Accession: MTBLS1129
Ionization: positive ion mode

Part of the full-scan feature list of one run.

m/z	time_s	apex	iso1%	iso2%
218.974	343	2.5e3	-	-
760.583	343	5.0e3	-	-
278.027	343	2.6e3	-	-
126.989	344	5.1e3	-	-
760.589	344	4.6e3	-	-
273.951	344	2.7e3	-	-
786.597	344	2.7e3	-	-
149.058	344	6.0e3	-	-
290.141	344	5.9e3	-	-
257.972	344	2.9e3	-	-
625.241	344	2.8e3	-	-
344.872	344	2.7e3	-	-
416.345	345	2.9e3	-	-
445.339	345	2.7e3	-	-
281.048	346	2.5e3	-	-
337.076	346	9.8e3	-	-
273.955	346	2.7e3	-	-
452.277	346	4.8e3	28	-
374.319	346	4.2e3	24	-
282.907	346	4.1e3	-	-
218.148	346	4.4e3	-	-
242.282	346	3.1e3	-	-
288.266	346	2.6e3	-	-
167.548	347	3.9e3	-	-
290.945	347	3.3e3	-	-
337.103	347	7.6e3	-	-
278.024	347	2.7e3	-	-
578.274	348	4.2e3	-	-
359.237	348	3.0e3	-	-
255.945	348	1.1e4	-	-
372.309	348	7.7e3	24	-
516.305	348	6.7e3	30	-
231.904	348	6.1e3	-	-
308.615	348	3.0e3	43	-
258.278	348	9.2e3	19	-
304.297	349	1.1e4	20	-
256.954	349	3.5e3	-	-
237.002	350	4.5e3	-	-
229.139	350	4.0e3	-	-
176.553	350	3.7e3	-	-
